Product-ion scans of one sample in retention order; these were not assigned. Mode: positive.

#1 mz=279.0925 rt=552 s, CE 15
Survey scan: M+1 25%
- strong (>30%): 201.0476, 279.0961, 202.0519
- medium (5-30%): 122.9995, 174.0537, 171.0390, 129.0684, 214.8036, 170.0278, 237.2396, 246.9435, 201.2094, 173.0511, 236.9414

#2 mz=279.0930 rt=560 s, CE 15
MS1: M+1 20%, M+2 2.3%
- strong (>30%): 201.0488, 279.0921
- medium (5-30%): 270.7497, 202.0526, 105.0670, 201.2228, 185.9171, 154.0780, 267.1212, 233.8185, 96.0260, 119.1315, 141.0714, 133.0193

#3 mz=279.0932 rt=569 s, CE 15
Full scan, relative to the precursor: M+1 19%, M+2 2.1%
- strong (>30%): 201.0475, 279.0966
- medium (5-30%): 185.8616, 173.0517, 167.8668, 78.0419, 202.0470, 219.1010, 123.0696, 130.9209, 210.1269, 262.2024, 129.0673, 247.9652

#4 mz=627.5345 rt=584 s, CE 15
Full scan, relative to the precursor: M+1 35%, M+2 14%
- strong (>30%): 627.5374, 341.3033, 587.4621
- medium (5-30%): 612.2573, 544.8773, 586.8211, 443.1854, 509.9125, 419.6974, 341.7111, 387.1835, 327.1819, 237.0308, 473.4903

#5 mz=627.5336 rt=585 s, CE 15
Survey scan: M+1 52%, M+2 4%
- strong (>30%): 627.5336, 341.3051, 323.7574, 96.8958, 410.2030, 365.7990, 383.8794, 246.0219, 147.1176
- medium (5-30%): 539.3016, 342.2100, 405.0914, 342.3044, 400.9670

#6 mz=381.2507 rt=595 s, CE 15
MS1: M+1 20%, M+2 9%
- strong (>30%): 240.2319, 381.2504, 195.0681, 242.2433, 340.8328, 280.1612, 136.0585, 156.1349, 256.7901, 280.2267, 229.1121
- medium (5-30%): 167.0377, 185.1912, 107.1061

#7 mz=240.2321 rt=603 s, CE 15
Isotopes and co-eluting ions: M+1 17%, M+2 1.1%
- strong (>30%): 240.2336
- medium (5-30%): 79.0545

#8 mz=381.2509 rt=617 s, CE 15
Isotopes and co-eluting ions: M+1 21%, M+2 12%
- strong (>30%): 381.2485, 171.0911, 292.8867, 290.2531, 239.1239, 340.1500, 367.2212, 184.0750, 240.2353, 88.0225
- medium (5-30%): 302.2825, 136.0644, 366.2462, 329.1448

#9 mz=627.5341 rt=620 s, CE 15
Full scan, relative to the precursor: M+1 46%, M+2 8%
- strong (>30%): 627.5357
- medium (5-30%): 341.3092, 341.2996, 342.3056, 119.0838, 129.0716, 461.9511, 67.0555, 105.0714, 342.3115, 602.5609, 178.7966
- weak (<5%): 203.1835, 143.0847

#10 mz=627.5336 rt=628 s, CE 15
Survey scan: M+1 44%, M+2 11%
- strong (>30%): 627.5337, 341.3065
- medium (5-30%): 342.3091, 119.0870, 95.0854, 79.0531, 117.0671, 81.0687, 105.0694
- weak (<5%): 205.1603, 519.3470, 91.0532, 613.7676, 439.7370

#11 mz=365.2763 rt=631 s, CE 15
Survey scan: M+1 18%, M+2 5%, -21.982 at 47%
- strong (>30%): 307.2735, 347.8510, 248.1364, 252.1843, 348.2362, 295.1474, 286.3592, 263.1364
- medium (5-30%): 148.9735, 129.1039, 246.1196, 79.0545, 331.7389, 138.0587

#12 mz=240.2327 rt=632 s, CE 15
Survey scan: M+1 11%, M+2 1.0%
- strong (>30%): 240.2310, 98.0700, 223.1541, 159.0669, 95.0841
- medium (5-30%): 107.9031, 89.0406

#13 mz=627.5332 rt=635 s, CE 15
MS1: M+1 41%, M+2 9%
- strong (>30%): 627.5333, 341.3043
- medium (5-30%): 342.3080, 131.0844, 395.3162, 66.0398, 57.0217, 486.1384, 395.3065, 105.0709
- weak (<5%): 321.9458, 536.1737, 319.1052, 306.6956

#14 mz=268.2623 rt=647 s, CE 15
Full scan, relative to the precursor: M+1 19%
- strong (>30%): 268.2635, 186.0880, 197.2182, 93.0679, 136.0464, 121.0648, 240.2304, 149.1311
- medium (5-30%): 182.0950, 172.9443

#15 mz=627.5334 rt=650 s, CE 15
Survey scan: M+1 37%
- strong (>30%): 627.5336, 341.3052
- medium (5-30%): 342.3083, 105.0707, 91.0542, 269.2299, 342.3016
- weak (<5%): 117.0699, 171.1169, 81.0699, 145.1003, 135.1175, 121.1038, 144.0901

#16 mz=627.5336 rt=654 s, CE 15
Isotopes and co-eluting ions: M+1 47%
- strong (>30%): 627.5339, 341.3045
- medium (5-30%): 342.3115, 119.0850
- weak (<5%): 91.0557, 171.1162, 62.8998, 342.3027, 625.6312, 79.0564, 133.1011, 93.0700, 67.0539, 98.9829

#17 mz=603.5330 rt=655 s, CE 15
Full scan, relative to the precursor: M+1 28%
- strong (>30%): 603.5381, 559.9773
- medium (5-30%): 313.2714, 93.0694, 291.2377, 349.2672, 315.8616, 474.9610, 594.5072, 452.8964, 137.1289, 327.1507, 264.0571, 585.3873

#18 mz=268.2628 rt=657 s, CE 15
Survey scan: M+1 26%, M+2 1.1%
- strong (>30%): 268.2614, 253.1965, 190.0804, 205.1352, 68.0190

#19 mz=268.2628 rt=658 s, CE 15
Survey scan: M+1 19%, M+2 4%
- strong (>30%): 268.2660, 240.2365, 131.0853
- medium (5-30%): 245.9449, 252.1935, 95.0871, 169.0736, 95.0112, 133.0712, 167.0741, 179.1402, 95.0840

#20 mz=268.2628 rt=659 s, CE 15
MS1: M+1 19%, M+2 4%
- strong (>30%): 268.2650, 171.1217, 69.0688
- medium (5-30%): 77.0369, 145.1044, 114.9791, 117.0706, 110.1054

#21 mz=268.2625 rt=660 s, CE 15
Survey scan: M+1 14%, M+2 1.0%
- strong (>30%): 268.2630, 240.2332, 218.8815, 207.8298, 210.1940, 223.0897, 210.1861
- medium (5-30%): 98.1358, 211.1354, 95.0833, 202.2408, 189.0708, 171.1133, 201.7793

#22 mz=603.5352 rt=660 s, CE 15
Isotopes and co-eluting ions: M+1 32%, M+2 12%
- strong (>30%): 603.5339
- medium (5-30%): 379.1565, 498.2258, 252.2671, 215.1237, 319.2601
- weak (<5%): 136.0630, 128.9687, 288.2383, 441.2448, 108.9483, 247.9230, 489.9841, 473.0517

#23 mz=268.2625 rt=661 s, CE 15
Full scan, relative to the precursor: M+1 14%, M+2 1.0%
- strong (>30%): 116.1485, 185.0459, 183.1748, 224.2380, 195.1049, 227.1276, 110.1034

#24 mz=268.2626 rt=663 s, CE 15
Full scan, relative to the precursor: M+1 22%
- strong (>30%): 268.2650
- medium (5-30%): 186.2229, 210.1014, 121.0663, 237.1388, 74.0394, 185.0170, 239.8042, 92.0513, 255.0819, 226.8088, 97.0691, 101.8510, 227.1315

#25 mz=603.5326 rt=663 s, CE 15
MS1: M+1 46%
- strong (>30%): 603.5397, 603.5248
- medium (5-30%): 91.0564, 464.3861, 141.0545, 262.8635, 391.0509, 550.2480, 245.2315, 67.0532, 561.1756, 362.2718, 571.3964, 249.2618

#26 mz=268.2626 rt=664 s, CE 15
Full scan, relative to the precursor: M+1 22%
- strong (>30%): 268.2617
- medium (5-30%): 148.0840, 199.0883, 210.1805, 168.1392, 109.1024, 211.2115, 211.1887, 212.2038, 240.2270

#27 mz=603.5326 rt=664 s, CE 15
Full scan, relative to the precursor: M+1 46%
- strong (>30%): 603.5338
- medium (5-30%): 263.2549, 328.8347, 477.2081
- weak (<5%): 93.0704, 320.1558, 426.6857, 384.7703, 105.0720, 96.0892, 334.1210, 203.1772, 170.1368, 529.5529

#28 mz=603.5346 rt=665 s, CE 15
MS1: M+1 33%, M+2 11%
- strong (>30%): 603.5390, 603.5281
- medium (5-30%): 560.2626, 439.3145, 559.5817, 222.0528, 301.2535, 505.3441, 215.1269, 95.8799, 262.1109, 243.1609, 95.0856
- weak (<5%): 269.2270

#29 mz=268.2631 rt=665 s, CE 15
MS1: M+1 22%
- strong (>30%): 268.2622
- medium (5-30%): 169.0609, 129.0636, 145.0836, 253.1825
- weak (<5%): 211.2040, 107.0850

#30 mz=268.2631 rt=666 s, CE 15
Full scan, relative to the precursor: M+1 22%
- strong (>30%): 268.2627
- medium (5-30%): 225.2240, 151.1129, 240.2303, 166.0620, 116.9762
- weak (<5%): 105.0699, 252.1149

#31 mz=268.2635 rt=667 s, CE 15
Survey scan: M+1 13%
- strong (>30%): 268.2659, 146.1066, 144.0921
- medium (5-30%): 115.0896, 224.1461, 81.8775, 239.9188, 152.0198, 89.8782, 229.1584, 185.0721, 67.0531, 142.0800, 240.0424

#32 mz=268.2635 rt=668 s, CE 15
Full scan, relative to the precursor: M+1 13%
- strong (>30%): 268.2597, 268.2664
- medium (5-30%): 209.2119, 151.1121, 211.0465, 240.2330, 253.2596, 105.0318

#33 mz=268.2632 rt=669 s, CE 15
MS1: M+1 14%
- strong (>30%): 129.9676, 268.2641, 186.1058, 182.0700, 253.0770
- medium (5-30%): 240.2413, 241.1941, 94.8796, 70.0166, 169.0864, 151.0404, 141.0712, 183.1752, 209.0546

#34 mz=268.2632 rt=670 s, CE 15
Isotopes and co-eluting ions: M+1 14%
- strong (>30%): 268.2597, 91.0751
- medium (5-30%): 211.2021, 229.0874, 220.0867, 173.9566

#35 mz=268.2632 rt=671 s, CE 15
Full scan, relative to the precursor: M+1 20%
- strong (>30%): 268.2607, 170.0710, 95.0833
- medium (5-30%): 164.1523, 240.2235, 143.0817, 195.1152, 210.1807, 98.9744, 170.1068

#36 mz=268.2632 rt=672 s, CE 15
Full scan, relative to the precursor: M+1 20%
- strong (>30%): 268.2642
- medium (5-30%): 213.0783, 141.1846, 234.1461, 198.0956, 227.1150, 55.9165, 146.0595, 69.9669

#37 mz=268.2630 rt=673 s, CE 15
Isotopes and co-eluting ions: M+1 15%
- strong (>30%): 268.2621, 174.8153, 187.9104
- medium (5-30%): 221.8886, 147.0778, 122.0364, 95.0833, 143.0816, 214.7729, 59.9722, 121.1034

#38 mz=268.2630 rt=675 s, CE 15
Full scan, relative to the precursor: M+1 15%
- strong (>30%): 268.2645
- medium (5-30%): 240.2303, 210.0579, 131.1407, 241.2348, 124.0388, 185.1280, 155.0892, 172.0105

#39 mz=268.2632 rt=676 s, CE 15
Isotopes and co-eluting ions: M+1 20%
- strong (>30%): 268.2614, 207.0665, 171.0788, 229.1430, 126.8931, 259.3108, 185.1301
- medium (5-30%): 133.9513, 189.0549, 240.2303, 101.8554, 169.0779, 245.8535, 251.1371

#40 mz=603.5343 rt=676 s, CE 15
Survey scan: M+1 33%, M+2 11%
- strong (>30%): 603.5312
- medium (5-30%): 557.4714, 80.0583, 81.0716, 67.0530, 291.2348, 564.4885, 192.0713, 516.1912, 276.2395, 243.2171, 416.2522, 589.3511, 52.0184

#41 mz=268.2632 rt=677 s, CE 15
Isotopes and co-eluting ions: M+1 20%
- strong (>30%): 268.2629
- medium (5-30%): 213.1255, 237.1635, 95.0854, 253.1949, 129.0696, 251.1537, 213.1655

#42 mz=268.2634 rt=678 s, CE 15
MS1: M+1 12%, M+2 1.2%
- strong (>30%): 268.2595
- medium (5-30%): 132.0798, 65.0367, 109.0990, 215.0927, 137.1336, 145.1009, 82.0742, 215.9348, 81.0451, 162.0547, 110.0769, 123.0928, 213.1647

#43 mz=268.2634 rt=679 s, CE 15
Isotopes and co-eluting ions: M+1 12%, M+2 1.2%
- strong (>30%): 268.2625
- medium (5-30%): 126.0576, 226.1576, 243.1729, 192.0428, 185.1112, 91.0561, 223.2201, 163.1213, 211.1356, 179.1339, 119.0871

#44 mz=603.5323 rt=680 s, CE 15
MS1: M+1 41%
- strong (>30%): 603.5349
- medium (5-30%): 262.1371, 551.9468, 235.7382, 570.4679, 268.9067, 164.0932, 353.2162, 539.7257, 74.0846, 572.2445, 499.5777, 590.8284, 344.2845

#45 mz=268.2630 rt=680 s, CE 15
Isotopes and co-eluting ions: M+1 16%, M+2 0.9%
- strong (>30%): 268.2618, 95.0865, 210.1837
- medium (5-30%): 156.0557, 145.0770, 68.9849, 251.1393, 77.0377, 171.1158

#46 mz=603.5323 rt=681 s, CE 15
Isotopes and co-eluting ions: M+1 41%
- strong (>30%): 603.5319
- medium (5-30%): 81.0723, 264.2683, 259.2087, 98.9828, 584.5888, 121.1010, 97.1015
- weak (<5%): 217.0836, 586.2812, 232.7907, 565.4157, 82.0734, 263.2383

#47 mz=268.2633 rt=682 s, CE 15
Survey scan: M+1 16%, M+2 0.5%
- strong (>30%): 268.2632, 192.0806, 130.0764, 148.0876, 195.0939, 198.1157, 129.0690, 226.8646, 170.0654
- medium (5-30%): 161.0771, 243.1552

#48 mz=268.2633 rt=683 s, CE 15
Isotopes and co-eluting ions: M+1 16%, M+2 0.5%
- strong (>30%): 268.2597
- medium (5-30%): 238.1448, 230.1420, 210.1892, 67.0547, 123.0943, 168.1399

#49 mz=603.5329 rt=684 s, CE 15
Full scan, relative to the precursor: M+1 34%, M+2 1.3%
- strong (>30%): 603.5350
- medium (5-30%): 95.0856, 81.0704
- weak (<5%): 177.1317, 350.7356, 496.5198, 187.7720, 545.7150, 433.3764, 153.1276, 566.9856, 175.1454, 261.7119, 465.2797

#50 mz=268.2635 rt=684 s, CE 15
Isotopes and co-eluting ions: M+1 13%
- strong (>30%): 268.2632
- medium (5-30%): 222.0346, 235.1524, 178.0721, 197.0936, 81.0716, 186.1505, 148.0856, 211.1900, 116.0627, 134.9767, 226.2154, 173.0357

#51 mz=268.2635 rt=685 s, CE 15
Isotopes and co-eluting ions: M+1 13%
- strong (>30%): 268.2648, 227.1282, 143.0875, 196.0414, 174.1017
- medium (5-30%): 51.9971, 240.2370, 156.0912, 253.1230, 128.0654, 145.0606, 254.2785

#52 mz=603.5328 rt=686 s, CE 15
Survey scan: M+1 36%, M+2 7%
- strong (>30%): 603.5323
- medium (5-30%): 109.1036, 539.9050, 536.2462, 369.0706, 249.2594
- weak (<5%): 291.2322, 83.0852, 524.2870, 123.0826, 227.0775, 412.2842, 263.2374, 499.8665

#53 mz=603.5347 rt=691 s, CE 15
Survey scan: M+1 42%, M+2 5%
- strong (>30%): 603.5356
- medium (5-30%): 95.0863, 135.1195, 363.2838, 568.8702, 322.9231, 336.2557, 580.7174
- weak (<5%): 107.0842, 149.1367, 144.0149, 210.0541, 175.1496, 252.2679

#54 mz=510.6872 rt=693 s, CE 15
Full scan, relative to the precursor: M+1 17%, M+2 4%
- strong (>30%): 261.1284, 136.0612
- medium (5-30%): 495.5006, 261.1176, 375.2294, 62.0127, 132.0497, 312.0415, 428.0445, 243.1179, 463.7344, 413.2315, 401.8847, 142.0810

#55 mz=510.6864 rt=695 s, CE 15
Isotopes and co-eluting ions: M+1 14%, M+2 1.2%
- strong (>30%): 136.0619, 261.1255, 410.0292
- medium (5-30%): 142.0880, 176.9962, 389.0096, 243.1153, 273.3260, 508.0070, 264.0580, 495.3864, 154.0664, 203.0882, 493.0252

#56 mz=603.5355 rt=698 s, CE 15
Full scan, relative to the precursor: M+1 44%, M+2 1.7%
- strong (>30%): 603.5349
- weak (<5%): 97.1025, 231.1230, 95.0859, 264.2697, 113.0976, 69.0696, 133.1044, 245.2233, 192.0416, 161.0951, 363.8254, 264.2443, 110.1072

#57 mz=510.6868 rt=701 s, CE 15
- strong (>30%): 136.0618, 261.1265
- medium (5-30%): 88.0226, 428.0372, 130.0862, 508.0053, 178.9483, 262.1287, 429.0352, 353.9034, 410.0208, 142.0900, 422.3117, 412.3021

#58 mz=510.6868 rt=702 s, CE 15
- strong (>30%): 261.1286, 136.0599
- medium (5-30%): 136.0636, 312.0495, 451.2563, 119.0333, 95.0844, 260.1585, 341.0900, 428.0239, 385.1644, 496.3921, 98.0229, 453.2707

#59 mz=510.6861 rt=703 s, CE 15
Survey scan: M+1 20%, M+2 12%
- strong (>30%): 261.1259, 136.0630
- medium (5-30%): 428.0373, 453.2746, 125.0728, 268.0441, 415.2941, 141.0654, 423.1503, 114.0397, 157.0453, 88.0247, 158.0252, 159.0589

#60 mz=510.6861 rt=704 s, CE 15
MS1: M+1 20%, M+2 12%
- strong (>30%): 261.1285, 136.0623
- medium (5-30%): 385.2935, 262.1272, 215.1302, 466.1943, 507.9973, 410.0311, 360.0333, 428.0339, 369.2420, 312.0388, 184.0988, 365.1650

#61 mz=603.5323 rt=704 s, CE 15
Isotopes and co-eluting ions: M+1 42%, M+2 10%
- strong (>30%): 603.5341
- medium (5-30%): 95.0876, 109.1017, 123.1166, 230.2420, 249.9426, 133.1017, 147.1161
- weak (<5%): 67.0543, 264.2722, 147.0801, 82.0734, 546.9003, 441.3169

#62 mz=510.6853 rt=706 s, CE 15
- strong (>30%): 136.0615, 261.1279
- medium (5-30%): 385.2895, 261.7132, 99.0553, 113.0636, 262.1313, 261.2371, 280.9733, 146.1075, 241.1826, 243.1184, 98.0640, 115.0408

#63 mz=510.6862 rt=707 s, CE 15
- strong (>30%): 261.1255, 136.0616, 495.3570
- medium (5-30%): 132.0461, 141.0686, 145.0572, 476.4340, 253.2519, 429.0287, 297.2436, 318.1745, 432.1725, 180.1785, 348.0690

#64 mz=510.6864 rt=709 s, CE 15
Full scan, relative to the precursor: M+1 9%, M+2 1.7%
- strong (>30%): 261.1250
- medium (5-30%): 136.0637, 428.0373, 262.1306, 243.1181, 159.0570, 84.0807, 136.0595, 411.3023, 289.2545, 464.2515, 124.0364, 132.0467, 241.0713

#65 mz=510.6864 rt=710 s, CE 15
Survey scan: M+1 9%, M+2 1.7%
- strong (>30%): 261.1288, 136.0637, 428.0357, 484.2251, 139.0866, 262.1268, 240.9151, 261.1207, 100.0603, 115.0422, 260.1633, 243.1131, 192.0745, 494.3780

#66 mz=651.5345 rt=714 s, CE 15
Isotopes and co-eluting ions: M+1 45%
- strong (>30%): 651.5338
- medium (5-30%): 99.0460, 131.0834, 129.0695, 487.3481, 489.3330, 578.4949
- weak (<5%): 257.1562, 367.3187, 517.3740, 492.2798, 131.0886, 105.0694, 517.3622

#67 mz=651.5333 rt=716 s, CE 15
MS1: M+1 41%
- strong (>30%): 651.5312
- medium (5-30%): 517.3669, 517.7569, 637.4290, 93.0693, 105.0699, 133.1001, 183.1176
- weak (<5%): 144.0822, 172.1209, 293.2254, 271.8690, 341.9124, 107.0851

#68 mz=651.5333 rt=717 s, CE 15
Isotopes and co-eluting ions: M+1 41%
- strong (>30%): 651.5345
- medium (5-30%): 201.1666, 383.0520, 91.0538, 197.1333, 341.3048, 231.7654, 353.2396
- weak (<5%): 517.3644, 448.2687, 131.0882, 129.0729, 321.2321, 293.2286

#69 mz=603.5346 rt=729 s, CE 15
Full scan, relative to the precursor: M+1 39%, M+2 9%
- strong (>30%): 603.5349
- weak (<5%): 335.2650, 79.0536, 319.2592, 258.1237, 147.1190, 264.2682, 330.3225, 345.2229, 98.9844, 265.2755, 403.8242, 93.0719, 137.1335

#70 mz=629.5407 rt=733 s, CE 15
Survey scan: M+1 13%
- strong (>30%): 629.5399, 342.3085, 341.3044
- medium (5-30%): 91.0541, 343.3121, 119.0866, 95.0855, 171.1175
- weak (<5%): 105.0704, 132.0887, 133.1026, 147.1170, 131.0852, 146.1045

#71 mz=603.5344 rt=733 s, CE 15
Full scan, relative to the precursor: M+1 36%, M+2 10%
- strong (>30%): 603.5333
- weak (<5%): 192.0439, 263.2331, 264.2716, 362.1211, 361.2749, 441.2486, 79.0546, 460.9675, 149.1311, 67.0556, 93.0689, 121.1007, 291.1975

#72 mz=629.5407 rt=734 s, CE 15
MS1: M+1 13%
- strong (>30%): 629.5427, 342.3091, 341.3073
- medium (5-30%): 341.3006, 91.0552, 343.3108, 105.0695, 133.1016, 145.1020, 396.3218
- weak (<5%): 119.0863, 67.0546, 271.2325, 203.1803

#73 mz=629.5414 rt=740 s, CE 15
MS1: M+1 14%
- strong (>30%): 629.5406, 342.3082, 341.3055
- medium (5-30%): 91.0549, 343.3138, 105.0704, 203.1783, 95.0864, 204.1808, 343.3055, 119.0851
- weak (<5%): 395.3205, 157.1001, 269.2262

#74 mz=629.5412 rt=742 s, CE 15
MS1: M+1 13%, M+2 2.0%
- strong (>30%): 629.5398, 342.3086, 341.3044
- medium (5-30%): 343.3111, 91.0549, 105.0710, 133.1022, 119.0866
- weak (<5%): 96.0893, 204.1829, 203.1811, 158.1068, 396.3168, 79.0541

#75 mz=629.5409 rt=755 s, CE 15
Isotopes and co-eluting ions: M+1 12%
- strong (>30%): 629.5406, 342.3092, 341.3048
- medium (5-30%): 343.3108, 91.0551, 105.0695, 133.1015
- weak (<5%): 203.1768, 119.0867, 92.0581, 157.1011, 117.0713, 109.1011, 204.1834

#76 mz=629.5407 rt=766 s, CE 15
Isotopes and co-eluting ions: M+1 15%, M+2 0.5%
- strong (>30%): 629.5411, 342.3084, 341.3059
- medium (5-30%): 343.3105, 91.0553, 105.0701, 203.1796, 131.0852, 92.0584
- weak (<5%): 133.1017, 117.0706, 204.1838, 81.0710, 396.3168

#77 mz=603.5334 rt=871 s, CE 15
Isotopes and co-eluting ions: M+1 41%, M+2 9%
- strong (>30%): 603.5335
- medium (5-30%): 264.2663
- weak (<5%): 95.0856, 529.5923, 455.0220, 81.0688, 341.0894, 140.1152, 252.2715, 456.9512, 119.0880, 365.1604, 109.1001, 259.8073

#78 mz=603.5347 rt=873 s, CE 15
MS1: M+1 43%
- strong (>30%): 603.5394, 603.5258
- medium (5-30%): 109.1004, 456.0853, 227.1976, 67.0535, 548.7806, 398.3096, 222.0999, 441.3221, 163.1495, 109.1044, 273.1263, 530.0460

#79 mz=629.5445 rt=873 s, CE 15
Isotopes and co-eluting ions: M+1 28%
- strong (>30%): 629.5461
- medium (5-30%): 342.3074, 109.1007, 341.3043, 343.3109, 437.3194, 299.2334, 81.0708, 132.0908, 595.2269, 147.1160, 287.2338
- weak (<5%): 119.0880, 145.0966

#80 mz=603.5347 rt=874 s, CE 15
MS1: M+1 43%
- strong (>30%): 603.5336
- medium (5-30%): 361.2683, 95.0847, 105.0711, 192.0441, 467.8123, 176.1558, 336.1857, 541.2333, 220.0693, 483.8504, 586.3477, 265.2454, 534.8690

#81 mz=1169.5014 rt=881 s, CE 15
- strong (>30%): 1041.0762, 1051.5850, 1164.2880, 1110.6979, 1083.6765, 1111.0428, 1148.6898, 1031.3318, 1087.9585, 1128.3180, 1124.3267, 66.0222, 980.1625, 1025.3116

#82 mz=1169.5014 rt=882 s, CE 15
- strong (>30%): 1098.7053, 1167.1067, 1169.4932, 1155.5742, 1167.0591, 953.7326, 1160.3877, 894.1454, 1161.5244, 1042.9009, 1158.2994, 1155.8918
- medium (5-30%): 1095.3497, 1161.8284

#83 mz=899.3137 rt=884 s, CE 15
- strong (>30%): 894.6716, 843.1247, 796.2875, 126.8440, 99.8747, 75.0527, 62.0309, 682.4428, 772.6180, 875.8653, 198.9346, 108.9080, 796.7358, 872.2173

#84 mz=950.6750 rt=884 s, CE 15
- strong (>30%): 947.1667, 947.5818, 927.3806, 907.4250, 906.4644, 149.0323, 824.5962, 781.6734, 934.6644, 924.4760, 512.0775, 932.8365, 892.4307, 809.4149

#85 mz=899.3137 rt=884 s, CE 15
- strong (>30%): 873.5577, 895.2392, 888.8234, 863.5483, 759.3835, 873.9364, 872.7595, 295.7634, 591.1328, 877.7863, 895.8843, 892.9362, 821.6463, 812.2812

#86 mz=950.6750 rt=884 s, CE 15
- strong (>30%): 807.8838, 945.0713, 948.5728, 572.0934, 807.7118, 365.1386, 828.9792, 944.3026, 876.2267, 741.5067, 881.7744, 838.3440, 783.8493, 944.6376

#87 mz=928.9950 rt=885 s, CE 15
- strong (>30%): 924.5113, 793.9465, 917.4709, 74.0268, 925.6742, 905.8555, 899.0177, 871.9827, 917.6199, 498.0280, 222.9154, 916.7518, 824.6594, 251.9054

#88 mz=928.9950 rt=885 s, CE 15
- strong (>30%): 842.9205, 831.6661, 922.3029, 120.0838, 918.0527, 702.7432, 889.4063, 790.0815, 785.7527, 916.1191
- medium (5-30%): 918.8741, 496.4372, 908.6040, 798.7447

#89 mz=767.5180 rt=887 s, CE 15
- strong (>30%): 261.1264, 136.0614
- medium (5-30%): 428.0370, 159.0604, 227.1216, 509.0586, 262.1297, 756.4380, 428.0261, 606.8110, 727.8825, 311.8958, 733.2296, 754.3571

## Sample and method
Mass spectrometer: Waters SYNAPT G2-S
